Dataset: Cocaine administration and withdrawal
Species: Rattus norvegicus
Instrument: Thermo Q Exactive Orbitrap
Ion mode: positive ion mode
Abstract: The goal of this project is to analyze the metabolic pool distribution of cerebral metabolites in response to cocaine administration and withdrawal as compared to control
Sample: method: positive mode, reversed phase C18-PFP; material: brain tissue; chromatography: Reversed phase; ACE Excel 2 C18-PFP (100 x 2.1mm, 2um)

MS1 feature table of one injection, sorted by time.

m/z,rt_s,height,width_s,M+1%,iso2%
678.9,269,3.5e4,2,-,-
788.2,269,3.4e4,2,78,-
470.5,269,3.4e4,5,-,-
792.5,269,3.4e4,3,-,-
825.2,269,3.3e4,5,-,-
809.3,269,1.1e5,3,-,-
810.8,269,9.4e4,3,-,-
255.4,269,9.2e4,3,-,-
247.2,269,8.4e4,2,-,-
871.0,269,7.9e4,3,-,-
878.2,269,7.6e4,3,-,-
816.6,269,6.5e4,2,62,-
524.9,269,6.5e4,2,-,-
818.9,269,5.8e4,3,-,-
520.4,269,5.8e4,2,-,-
815.5,269,5.5e4,3,-,-
97.9,269,5.3e4,8,-,-
883.7,269,5.3e4,2,-,-
464.4,269,5.2e4,2,-,-
525.8,269,5.2e4,2,-,-
889.5,269,5.0e4,3,-,-
827.6,269,4.7e4,2,-,-
516.1,269,4.6e4,2,-,-
894.1,269,4.5e4,2,-,-
284.0,269,4.4e4,3,-,-
913.1,269,3.0e4,2,-,-
529.1,269,1.4e5,2,45,-
699.3,269,1.1e5,2,-,-
866.2,269,6.4e4,4,-,-
723.2,269,6.3e4,2,40,-
465.2,269,6.1e4,3,-,-
511.8,269,4.8e4,2,-,-
805.1,269,4.1e4,4,-,-
802.7,269,3.6e4,4,-,-
808.2,269,3.5e4,3,-,-
450.5,269,3.5e4,2,-,-
783.4,269,3.3e4,2,-,-
384.1,269,3.3e4,5,-,-
317.1,269,3.2e4,2,-,-
787.6,269,3.2e4,4,-,-
888.8,269,3.2e4,2,-,-
210.2,270,1.4e5,2,-,-
873.3,270,8.1e4,4,-,-
535.6,270,7.4e4,3,-,-
231.2,270,6.6e4,2,-,-
797.6,270,5.2e4,2,-,-
536.5,270,4.8e4,3,-,-
531.3,270,4.4e4,2,-,-
702.5,270,4.3e4,4,-,-
433.1,270,3.8e4,2,-,-
820.6,270,3.7e4,2,-,-
134.2,270,3.3e4,3,-,-
715.8,270,3.1e4,3,-,-
208.2,270,1.4e5,2,-,-
541.3,270,5.6e4,2,-,-
870.2,270,3.8e4,3,-,-
830.5,270,3.7e4,3,-,-
389.5,270,3.0e4,3,-,-
546.6,271,6.0e4,2,-,-
542.5,271,4.6e4,2,-,-
523.0,271,4.3e4,3,24,-
728.7,271,7.2e4,2,28,-
553.2,271,6.5e4,3,48,-
533.9,271,6.3e4,3,-,-
538.1,271,5.8e4,3,49,-
838.8,271,3.3e4,2,-,-
743.3,271,4.8e4,2,-,-
544.8,271,4.0e4,2,-,-
205.0,272,9.8e4,19,-,-
557.7,272,7.6e4,3,-,-
332.0,272,4.9e4,2,35,-
549.3,272,4.9e4,2,-,-
886.8,272,4.7e4,2,-,-
315.2,272,4.3e4,2,-,-
573.1,272,1.1e5,3,58,-
330.9,272,9.1e4,2,-,-
568.7,272,5.7e4,2,-,-
314.2,272,5.4e4,3,-,-
560.1,272,4.7e4,2,58,-
758.0,272,4.1e4,2,-,-
268.2,272,3.5e4,8,-,-
95.5,273,5.9e4,8,-,-
564.4,273,4.1e4,2,-,-
261.1,273,3.9e4,3,-,-
569.6,273,3.6e4,1,-,-
567.1,273,3.4e4,3,-,-
555.9,273,3.3e4,3,-,-
584.2,273,1.4e5,2,-,-
192.2,273,1.2e5,2,-,-
580.0,273,8.3e4,2,-,-
902.6,273,5.4e4,2,-,-
772.6,273,4.9e4,2,-,-
571.4,273,4.6e4,3,-,-
193.3,273,4.2e4,3,-,-
904.1,273,3.6e4,2,54,-
336.2,273,3.1e4,4,-,-
895.6,274,1.4e5,3,35,-
595.4,274,1.3e5,3,52,-
890.2,274,7.9e4,4,30,-
894.7,274,7.8e4,3,-,-
